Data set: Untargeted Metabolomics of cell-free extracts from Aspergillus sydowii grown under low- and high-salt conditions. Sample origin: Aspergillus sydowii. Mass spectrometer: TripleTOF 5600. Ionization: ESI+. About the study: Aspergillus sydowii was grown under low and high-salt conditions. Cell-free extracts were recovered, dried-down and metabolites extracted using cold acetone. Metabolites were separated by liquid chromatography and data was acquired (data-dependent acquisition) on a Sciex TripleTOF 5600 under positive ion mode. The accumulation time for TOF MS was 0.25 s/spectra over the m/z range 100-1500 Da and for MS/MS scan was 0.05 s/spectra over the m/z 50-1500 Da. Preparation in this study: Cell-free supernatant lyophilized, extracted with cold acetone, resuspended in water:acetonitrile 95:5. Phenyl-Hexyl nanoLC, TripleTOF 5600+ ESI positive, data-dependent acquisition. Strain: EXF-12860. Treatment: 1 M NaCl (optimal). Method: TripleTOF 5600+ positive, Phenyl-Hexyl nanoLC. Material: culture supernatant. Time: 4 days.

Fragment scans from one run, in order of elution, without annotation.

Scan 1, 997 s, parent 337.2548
**tall (>30%)** 337.2574
**medium (10-30%)** 319.2242
**short (<10%)** 319.2541	319.2368	319.2087	301.2310	301.2028	291.2315	263.1887	255.2177	251.1707	227.1495	211.1530	209.1400	209.1261	191.1001	143.1136	135.1088	69.0729

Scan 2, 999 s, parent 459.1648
**tall (>30%)** 354.2723	295.0966	133.0610	119.0867
**medium (10-30%)** 441.2428	441.1924	423.2802	123.0400
**short (<10%)** 133.0756

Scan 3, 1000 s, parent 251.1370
**tall (>30%)** 233.1340
**medium (10-30%)** 139.0358
**short (<10%)** 242.1021	233.1874	233.1087	215.1344	215.1096	209.0912	209.0807	208.0792	205.1359	205.0942	197.0938	195.1062	193.1229	191.1033	191.0843	187.1132	184.0695	177.0508	173.1014	163.1075	163.0535	159.1181	157.1039	153.0545	149.0220	137.1003	133.0641	129.0715	121.0230	119.0840	117.0656	93.0707	91.0555	75.0273

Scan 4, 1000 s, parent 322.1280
**tall (>30%)** 322.1236	305.1001	277.1091	234.0202	188.9831	167.0702	165.0529	123.0436	121.0641
**medium (10-30%)** 279.1760	261.1101	259.0977	211.0616	209.1128	206.9958	188.0206	188.0017	167.0400	139.0743
**short (<10%)** 304.1555	304.1395	287.1122	287.0900	281.1443	277.0842	276.0753	269.0724	202.1063	190.1221	161.9967	160.9968	158.9720	141.0568	123.1189	121.0301	95.0496

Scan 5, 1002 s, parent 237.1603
**tall (>30%)** 237.1588
**medium (10-30%)** 219.1525	217.1411	181.0980
**short (<10%)** 220.9207	220.1391	219.1126	219.0803	201.1664	195.1712	192.9738	191.1573	191.0267	165.8977	163.1462	163.0866	157.0979	149.0946	145.1035	131.0326	125.0566	117.0739

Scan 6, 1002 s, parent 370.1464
**tall (>30%)** 370.1512	323.1466	238.1070	191.1018
**medium (10-30%)** 325.1087	155.0326
**short (<10%)** 352.2979	352.2648	352.2437	352.2194	352.2088	352.1126	352.0702	324.1834	324.1606	317.2133	313.1351	309.1210	307.1818	306.1466	299.2346	288.0498	270.1993	268.1762	254.1542	216.1234	207.1693	207.0911	202.1080	192.1026	151.0714	150.0652	135.0414	123.1133

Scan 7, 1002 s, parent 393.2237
**tall (>30%)** 393.2249
**short (<10%)** 376.2603	375.2526	375.2280	375.2020	357.2447	347.1583	337.0790	335.1004	270.1019	251.0854	243.0963	202.1227	167.1001	157.0988	150.0177	123.1196	106.0397	87.0416

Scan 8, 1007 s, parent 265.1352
**tall (>30%)** 219.1569	217.1430
**medium (10-30%)** 247.1873	247.1107	245.1715	151.1126	133.1013
**short (<10%)** 247.1615	247.1347	247.0744	237.1880	237.1598	229.1194	229.0959	221.1607	207.0953	205.1195	205.0737	205.0572	187.1464	187.0599	181.0576	177.1116	175.1167	175.1048	159.1102	155.0877	149.0787	149.0353	135.0616	129.0658	127.0963	105.0332	93.0677	91.0571	59.0388

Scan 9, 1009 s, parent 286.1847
**tall (>30%)** 286.1866	240.2329	217.1383	179.1219
**medium (10-30%)** 269.1719	268.1990	268.1682	258.1813	258.1282	251.2039	251.1651	250.1898	240.1953	240.1554	226.0582	212.1815	198.9450	198.1283	140.1393	123.1198
**short (<10%)** 269.1290	268.2234	245.0370	241.1742	226.0412	223.1752	220.1631	202.1042	172.1661	155.1051	140.1466	135.1151	91.0582	81.0727	74.0656	56.0520

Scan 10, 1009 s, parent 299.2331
**tall (>30%)** 299.2368	283.0461	271.2397	253.1215
**medium (10-30%)** 282.2047	281.2177	281.1414	281.1198	281.0434	263.1692	263.1046	254.2100	253.1069	245.1539	243.0743	235.1594	228.2020	210.1813	199.1430	133.0627
**short (<10%)** 282.2140	281.1053	253.1958	235.1930	227.1832	227.1434	217.1618	212.0870	205.1628	201.1617	187.0069	175.1473	159.0829	145.0613	135.0427	72.0423

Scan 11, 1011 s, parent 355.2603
**tall (>30%)** 310.1990	292.1864	281.0575	267.0034	266.9907
**medium (10-30%)** 339.0421	319.2579	319.2277	310.2191	308.1133	266.0960	196.1371	161.1134
**short (<10%)** 337.0853	324.2111	309.1952	301.2144	295.2307	292.2181	291.0818	272.8727	268.9920	268.9771	264.2030	242.2049	236.1502	236.1291	227.1703	202.1155	196.0847	195.1257	161.1035	123.1171	93.0689	74.0604	73.0446

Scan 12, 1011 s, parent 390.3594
**tall (>30%)** 372.2488	354.2759	354.2469	327.2948	309.2816	309.2642	291.2871	291.2665
**medium (10-30%)** 300.2052
**short (<10%)** 273.2632	203.1823	88.0792

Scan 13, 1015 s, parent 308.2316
**tall (>30%)** 308.2328	272.2583
**medium (10-30%)** 272.2105	220.1607	218.1448
**short (<10%)** 290.2191	290.1906	290.1507	290.1118	285.1838	273.1819	266.2021	265.1925	264.1484	262.2064	262.1938	262.1801	255.1478	254.2343	254.1958	248.2014	246.1781	232.1631	220.0600	219.1510	217.1397	214.1733	214.1324	202.1039	198.1411	179.1107	172.1247	158.9933	133.0642	124.1245	123.1151

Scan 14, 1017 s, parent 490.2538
**tall (>30%)** 472.2808	292.2786	60.0580
**medium (10-30%)** 332.2093	237.1360
**short (<10%)** 454.2875	390.2401	332.1823	132.1009

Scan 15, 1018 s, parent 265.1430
**tall (>30%)** 265.1437	247.1297	219.1559	217.1444	151.1113	133.1004
**medium (10-30%)** 247.1927	245.1678	229.1245	205.0614	191.1048	189.0949	165.1294	147.1203	145.0639	93.0720
**short (<10%)** 247.1728	247.0787	245.1797	237.1619	224.0702	221.9128	205.1245	205.1043	201.1351	179.0526	175.1250	161.0974	145.1001	125.0929	119.0842	115.0517	107.0836	105.0353	75.0282	69.0463

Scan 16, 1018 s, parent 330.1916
**tall (>30%)** 330.1923	277.2153	274.1280	256.1115	190.0720	173.0430	123.1152	115.0387
**medium (10-30%)** 312.1929	312.1851	295.2190	241.2028	233.1454	230.1068	202.1087	193.1366	160.0959	158.0450
**short (<10%)** 312.3033	312.1676	302.2184	302.1951	295.1874	284.0258	284.0038	277.2363	276.1972	253.1723	249.1822	245.1542	230.0928	207.1359	188.0162	167.1020	81.0665	57.0726

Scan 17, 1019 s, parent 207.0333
**tall (>30%)** 207.0312
**short (<10%)** 190.9993	189.1636	189.1242	189.0970	189.0563	165.0555	163.1082	151.1143	133.1119	133.0997	113.0544	69.0669

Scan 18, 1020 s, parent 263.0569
**tall (>30%)** 263.0562
**medium (10-30%)** 245.1522	139.0379
**short (<10%)** 254.1191	249.8683	245.2378	245.1915	245.1122	245.0970	245.0733	235.1755	233.1397	227.1526	227.1420	220.1433	217.1772	217.1614	217.1388	217.1070	217.0748	205.1202	203.1558	203.1425	202.1418	199.0927	189.1662	187.1069	185.1323	171.1244	170.1182	159.1059	135.0757	121.0317	121.0218	119.0867	114.0564

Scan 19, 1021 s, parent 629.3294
**tall (>30%)** 629.3334	371.2210
**medium (10-30%)** 429.2256	260.1131
**short (<10%)** 627.3050	582.3326	460.2302	460.2070	455.2311	453.2931	426.2541	415.2508	397.2343	397.2084	389.1822	382.2199	350.2324	335.2233	331.1780	324.2394	324.2202	324.2093	299.1440	284.1830	228.1313	220.0885	216.1218	203.0592	202.1036	170.1108	149.0213	123.1163

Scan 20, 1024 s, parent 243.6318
**tall (>30%)** 223.1170	214.1145	205.1091
**medium (10-30%)** 230.2546
**short (<10%)** 232.1220	230.2420	225.1442	212.2442	155.0780	71.0874

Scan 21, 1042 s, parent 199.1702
**tall (>30%)** 199.1733	111.1192
**medium (10-30%)** 181.0634	157.0633	69.0717
**short (<10%)** 153.0857	111.0361	71.0549	55.0592

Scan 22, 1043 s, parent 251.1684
**tall (>30%)** 233.1290
**medium (10-30%)** 205.1226
**short (<10%)** 215.1280	149.0594	149.0228	139.0396	129.0742	121.0264	117.0692	75.0274

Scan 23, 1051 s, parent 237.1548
**tall (>30%)** 219.1552	217.1410
**medium (10-30%)** 191.1434
**short (<10%)** 219.2113	219.1110	201.1657	201.1199	200.2361	195.9307	195.1144	193.1556	193.0805	193.0502	191.1794	191.1635	191.0465	181.1276	179.0667	177.1324	165.8950	163.1517	159.1129	149.1308	149.0811	149.0531	147.1235	137.1349	137.1000	137.0896	135.0821	135.0649	125.0568	119.0849	91.0538	73.0481	57.0719

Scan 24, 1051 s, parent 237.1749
**tall (>30%)** 219.1560	217.1393
**medium (10-30%)** 193.1585	191.1403
**short (<10%)** 219.0927	215.1207	205.0899	201.1591	195.1159	193.1168	191.1577	183.9108	181.1257	181.0928	179.1052	179.0667	177.1328	177.1227	175.1464	165.8959	163.1485	163.0770	161.1328	159.1152	153.1338	151.1097	149.1299	149.0771	137.0952	135.1119	135.0793	127.0970	125.0613	121.0999	91.0561	57.0721

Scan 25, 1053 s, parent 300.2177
**tall (>30%)** 300.2219
**medium (10-30%)** 284.0573	284.0428	282.2040	277.1454	189.1315	95.0808
**short (<10%)** 258.2543	195.1429

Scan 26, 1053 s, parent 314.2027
**tall (>30%)** 256.1625	255.1598	196.1434	195.1370
**medium (10-30%)** 296.2393	296.2138	278.1807	256.2376	254.8736	168.1384
**short (<10%)** 314.2061	304.2847	296.2531	296.1640	296.1410	279.1230	273.2334	270.1475	260.1783	257.2328	256.1286	255.1896	214.1615	195.1665	193.1564	151.1173	139.0850	139.0740	60.0593

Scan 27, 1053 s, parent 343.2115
**tall (>30%)** 255.1592	240.2334	195.1385
**short (<10%)** 325.2477	325.2159	271.2062	253.1975	237.1499	219.1370	199.0956	193.1570	167.1433	151.1539	151.1098	149.1320	139.0758	137.0918	117.0727

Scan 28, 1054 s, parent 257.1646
**tall (>30%)** 257.1684	197.1433	195.1409
**medium (10-30%)** 222.1938	196.1404
**short (<10%)** 255.1607	239.1623	239.1437	229.0901	215.1100	211.1642	211.1468	204.1803	202.1665	193.1532	183.1027	175.1517	169.1515	169.1368	169.0821	163.0441	151.1417	147.1121	146.1026	145.1347	145.1202	140.0846	136.0809	135.1174	123.1131	109.1021

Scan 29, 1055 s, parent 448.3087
**tall (>30%)** 430.2923	355.2641	309.2549
**medium (10-30%)** 430.3160	412.2799	373.2719	356.1331	337.2672	337.2454
**short (<10%)** 432.1119	432.0734	430.2512	412.3015	373.3029	344.0434	344.0308	344.0115	343.0092	342.0222	327.2730	319.2574	319.2382	259.1660	255.2200	255.1738	245.1416	227.1642	227.1404	227.0404	215.1726	211.1437	199.1491	158.0788	151.0786	145.1040

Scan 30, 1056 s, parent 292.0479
**tall (>30%)** 290.2940	274.2263	256.2148	246.1635	234.0179	190.0218	188.9900	188.0115	158.9735
**medium (10-30%)** 256.2265	256.1271	246.0865	234.0724	234.0552	228.1528	218.9905	192.0097	189.1554	188.9774
**short (<10%)** 274.2083	175.9717	167.1485	141.0986	141.0902

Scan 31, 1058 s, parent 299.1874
**tall (>30%)** 299.1875	283.0494	195.1380
**medium (10-30%)** 281.1765
**short (<10%)** 281.2480	281.2148	281.1205	281.0751	281.0522	271.2044	267.0197	263.1646	258.0292	257.2453	255.1511	253.1890	253.0979	250.9896	245.1555	243.1255	243.0641	237.1474	225.1139	207.0988	193.1591	191.1433	187.0034	167.1408	167.0915	151.1493	149.1327	139.0762	137.0968	135.0824	130.9398	109.1011

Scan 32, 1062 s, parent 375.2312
**tall (>30%)** 375.2267	357.2713
**medium (10-30%)** 359.0668	291.1706
**short (<10%)** 357.1863	357.0779	357.0228	356.1289	355.2632	339.2598	339.2304	334.0547	329.2008	321.2449	270.9966	269.9923	268.9951	261.1764	248.1767	247.1607	246.1614	235.1032	229.1790	227.1369	217.1546	214.1674	213.1603	201.1570	199.1485	197.1276	182.1190	179.1172	161.1295	158.0992	113.0647	57.0725

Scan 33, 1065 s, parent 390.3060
**tall (>30%)** 373.2758	355.2632	309.2585
**medium (10-30%)** 372.2580	354.2587	337.2516	233.1857
**short (<10%)** 373.1056	372.2897	357.0649	336.2476	327.2642	319.2361	290.2670	290.2545	290.2398	285.1880	227.1297	215.1967	201.1591	199.1408	184.1689	177.1292	163.1461	149.1307	145.1000

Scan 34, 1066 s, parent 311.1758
**tall (>30%)** 293.2103	293.1806	293.1230	275.1973	265.1845	263.1693	223.0655	211.1158	202.1073	138.0492
**medium (10-30%)** 293.1501	276.1663	275.2105	275.1746	270.0147	266.1269	263.1595	255.1189	239.1778	226.0227	221.0830	211.1703	209.1194	207.0303	163.1105	153.0608	151.1100	149.1350	147.1140	147.0583	147.0444	136.0522	135.1159	129.0576	124.1104	123.1174

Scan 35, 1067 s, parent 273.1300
**tall (>30%)** 273.1284
**short (<10%)** 255.2227	255.2143	255.2072	255.2002	255.1629	255.0939	232.0193	228.1495	209.1508	199.1599	189.1281	186.0153	185.1911	185.1456	185.0055	173.0529	161.1358	134.0716	133.0691	115.0962

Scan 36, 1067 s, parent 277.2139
**tall (>30%)** 277.2123	219.1602	217.1411
**medium (10-30%)** 259.1775	213.1209	117.0720
**short (<10%)** 259.2036	259.1343	241.1664	235.1756	235.1479	231.1936	221.1251	221.1094	189.1116	188.9976	173.0112	165.0573	160.9505	159.1237	157.0978	157.0412	153.0918	151.0970	151.0389	135.0806	91.0524	89.0624

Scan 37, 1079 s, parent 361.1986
**tall (>30%)** 343.2055	273.1318	271.2841
**medium (10-30%)** 343.1593	315.0674	300.2910	299.0493	280.3238	273.1452	271.9520	271.2111	271.1960	246.1669	245.1618	217.1165	202.1147	195.0707	181.1239	127.0397	123.1188
**short (<10%)** 343.1781	320.0245	315.1794	271.2687	192.0968	132.1015	60.0589

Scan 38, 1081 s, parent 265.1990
**tall (>30%)** 219.1568	217.1405
**medium (10-30%)** 247.1827	247.1362	245.1676
**short (<10%)** 247.2020	237.1645	229.1962	219.0835	199.0867	187.1476	187.0904	177.1165	149.0878	149.0757	149.0318	135.0570	133.1030	127.0911	119.0841	117.0709	91.0549

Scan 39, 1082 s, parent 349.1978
**tall (>30%)** 349.2014	332.3212	331.2272	303.2075	270.2780	146.0591
**medium (10-30%)** 332.1640	331.2459	331.1398	314.1548	287.0714	247.0820	227.1822	170.1662	170.1228	170.1110	158.0635	145.0476	131.0803	127.0420	125.0989	123.1152
**short (<10%)** 286.1375	271.1394	219.1555	215.1410	193.0875	173.0717	169.1592	159.1177	137.0944	130.0598	128.0540	122.1096	109.0965	83.0839

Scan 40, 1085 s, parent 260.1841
**tall (>30%)** 219.1559	217.1398
**medium (10-30%)** 260.1827	113.0593
**short (<10%)** 243.1303	242.0619	237.1617	217.1726	204.1576	190.1200	189.1175	173.0136	157.0957	149.0792	135.0633	130.0654	120.0781	117.0719	91.0557
